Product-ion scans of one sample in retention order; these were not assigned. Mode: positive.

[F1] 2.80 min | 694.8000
59.0640:205 184.0762:93
554.3464:46 579.5356:165
581.2349:247 581.2579:141
634.3838:49 634.4373:185
637.3069:999 654.3089:62
656.2908:250 665.2826:76
677.3828:102 677.4777:51
686.2820:269 686.3041:77
694.8015:940

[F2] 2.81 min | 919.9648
119.0871:43 397.1990:53
531.2748:802 532.2755:394
548.3047:97 549.2969:53
581.2429:232 582.2469:142
637.3028:999 638.3071:522
654.3305:230 655.3309:109

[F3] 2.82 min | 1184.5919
397.2015:50 531.2729:999
548.2991:67 637.3029:173
654.3311:57 1184.5886:453

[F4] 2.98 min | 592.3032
321.0267:80 377.0916:479
433.1527:999 531.2678:80
539.4500:46 557.4573:174
575.2788:52 575.3082:57
575.4611:221

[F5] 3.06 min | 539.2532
104.1087:34 105.1075:18
107.0529:53 115.0601:9
117.0732:10 124.9984:15
129.0770:10 131.0507:10
131.0866:20 141.0663:32
144.0568:31 159.0794:236
175.0137:112 184.0723:124
185.0735:20 185.0808:10
223.0587:13 231.0802:77
253.1223:37 332.9085:11
374.9777:27 418.9333:18
483.1588:32 483.1965:121
504.4059:17 506.0999:40
521.3811:82 522.4181:15
539.2593:999

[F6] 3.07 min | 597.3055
59.0624:101 195.0391:10
219.1750:12 245.2235:7
263.2376:18 281.2465:6
317.2668:16 319.2324:5
404.3583:17 455.1348:38
526.4673:24 537.2833:49
544.4916:21 561.4777:20
562.4882:64 562.5101:21
579.4990:14 580.5018:21
597.3079:999

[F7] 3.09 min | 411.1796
59.0615:46 133.0650:605
148.8985:48 149.0259:628
150.0291:297 217.0212:999
220.9645:88 293.0018:68
348.1905:148 393.3458:157
394.2268:334 411.1791:602

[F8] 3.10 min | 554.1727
207.0335:57 223.0630:206
267.0005:157 281.0504:206
285.0086:53 297.0793:67
299.0625:57 341.0127:46
355.0696:642 371.1001:999
419.1810:78 420.1830:125
429.0934:49 519.1229:57
537.1440:130 554.1779:192

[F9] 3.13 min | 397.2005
119.0872:999 149.0258:641
150.0259:189 195.0347:107
207.1059:415 207.1149:111
263.1229:406 274.9716:479
380.2052:75

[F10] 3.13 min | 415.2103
119.0873:388 135.0856:76
272.1611:107 295.2031:84
398.2973:32 415.2052:999

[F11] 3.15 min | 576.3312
119.0861:299 133.0636:47
263.1288:75 397.2035:89
411.1772:58 531.2729:999
576.3292:343

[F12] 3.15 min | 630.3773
100.1134:138 119.0858:87
133.0669:29 263.1222:35
307.1190:25 397.1956:74
411.1896:23 531.2737:476
630.3816:999

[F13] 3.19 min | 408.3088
81.0196:78 94.0274:75
149.0236:116 150.0886:69
164.1031:92 178.1189:181
192.1345:108 195.1202:171
206.1494:112 220.1666:83
221.1744:729 222.1791:63
248.1614:71 250.1767:999
266.1727:356 362.2998:209
391.2159:56 391.2777:42
391.3261:42 391.3445:114
406.2883:228 408.3071:740

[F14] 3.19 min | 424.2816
59.0625:25 89.0639:34
100.1153:18 133.0837:34
149.0211:125 152.9988:22
195.0342:25 222.1214:23
230.2419:75 237.1490:156
239.1507:134 265.1562:29
266.1502:108 293.2501:31
323.2251:407 341.2380:295
379.2104:18 383.2465:115
383.2860:18 389.2955:71
389.3303:122 401.2596:47
406.3075:27 407.2696:64
407.3055:91 407.3396:127
422.2632:28 424.2779:999

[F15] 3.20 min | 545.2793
183.0389:151 229.0008:358
361.0939:86 379.1044:161
435.1683:999 545.2729:561

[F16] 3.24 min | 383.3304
323.2252:895 341.2368:417
383.3307:999

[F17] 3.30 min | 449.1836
59.0625:27 97.0042:52
117.0104:167 117.0173:24
147.0211:69 159.0234:33
165.0317:88 197.0588:49
215.0891:26 243.0170:440
346.9274:66 367.2834:167
417.1551:180 417.1743:144
449.1851:999

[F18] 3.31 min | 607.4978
323.2254:999 341.2328:515
554.4738:43 607.4975:929

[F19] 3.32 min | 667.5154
309.2096:185 323.2248:465
327.2217:69 341.2397:217
359.2382:31 383.2405:44
607.4932:697 625.4968:69
626.1025:45 667.5159:999

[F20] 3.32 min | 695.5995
217.0164:101 351.3062:999
369.3132:63 411.0403:160
635.4495:49 695.5970:521

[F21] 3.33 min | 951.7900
309.2060:42 607.4901:112
667.5159:999 891.7620:93
951.7773:226

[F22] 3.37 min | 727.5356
309.2107:112 323.2245:195
327.2202:59 341.2337:86
383.2563:61 443.2693:180
607.4918:309 625.5148:63
667.5159:999 685.5164:47

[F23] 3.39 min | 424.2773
149.0188:55 158.9936:57
237.1504:189 239.1472:79
239.1632:70 323.2293:999
341.2250:156 341.2374:292
359.2331:64 379.2027:110
383.2365:144 383.2603:155
401.2305:158 407.3400:46
424.2801:470

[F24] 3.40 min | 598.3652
219.1743:999 220.1775:630
581.3749:79

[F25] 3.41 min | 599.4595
219.1741:446 220.1776:432
221.1812:157 546.4946:63
582.3687:52 582.3977:24
599.4657:999

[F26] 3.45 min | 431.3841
69.0734:34 116.9704:168
134.9781:61 161.0325:87
163.1483:32 173.1350:94
181.1530:93 193.1537:65
195.0351:458 198.1830:97
209.1534:80 211.1686:92
228.1947:133 229.2220:75
237.0831:766 244.1899:90
244.1965:39 431.3847:999

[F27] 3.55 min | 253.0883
59.0628:406 114.9491:46
116.9687:848 134.9809:52
195.0357:999 236.1711:62
253.0907:196

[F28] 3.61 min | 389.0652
116.9677:255 134.9791:43
195.0356:999 371.0529:245
389.0650:79

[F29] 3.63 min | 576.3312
119.0863:286 133.0637:107
263.1241:61 397.1989:153
411.1781:78 496.4175:42
531.2719:999 576.3257:600

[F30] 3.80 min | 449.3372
59.0628:559 195.0386:37
243.0161:34 255.0045:42
449.3342:999

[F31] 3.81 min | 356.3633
59.0633:999 253.1387:186
339.3199:86

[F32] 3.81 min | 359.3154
83.0891:65 95.0868:105
136.9300:42 267.2727:196
299.3199:248 341.2985:553
342.1007:999 359.3183:590

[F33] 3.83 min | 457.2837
59.0640:38 256.9636:32
289.0987:37 289.1107:34
323.2266:408 337.2322:31
337.2536:37 341.2359:92
345.1517:74 345.1761:93
355.2658:170 397.2634:80
401.2197:648 440.2707:63
457.2809:999

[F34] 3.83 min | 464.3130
165.0933:270 181.0262:167
423.3181:152 429.3659:115
447.2863:999 464.3147:418

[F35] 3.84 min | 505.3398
59.0634:122 133.0623:27
195.0357:100 447.3722:101
505.3400:999

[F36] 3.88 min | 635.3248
59.0629:17 163.1133:78
223.0474:35 243.1716:22
279.1130:39 467.1241:40
523.1950:174 579.2679:239
635.3223:999

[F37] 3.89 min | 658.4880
133.0680:22 133.0869:17
177.0904:245 344.0603:18
459.2392:10 459.2587:39
459.2712:29 567.3509:23
598.4216:50 641.4807:12
658.4907:999

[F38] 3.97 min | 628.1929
207.0325:41 223.0634:239
266.9978:157 281.0506:151
285.0091:66 297.0815:65
341.0173:130 355.0687:847
371.1008:999 429.0839:145
445.1190:300 593.1518:69
611.1644:82 611.3293:41
628.1916:536

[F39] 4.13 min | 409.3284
71.0878:46 149.0232:999
150.0269:490 167.0330:158
168.0379:90 279.1562:47
280.1609:118 392.2856:727
409.3263:572

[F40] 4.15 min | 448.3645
171.1396:56 267.2666:78
341.3000:133 413.3254:999
431.3183:66 448.3697:313

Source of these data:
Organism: Homo sapiens
Sample: treatment: aromatase inhibitor therapy; method: positive mode; clinical group: stopped therapy within 6 months due to arthralgia; material: serum; time: 3 months
Dataset: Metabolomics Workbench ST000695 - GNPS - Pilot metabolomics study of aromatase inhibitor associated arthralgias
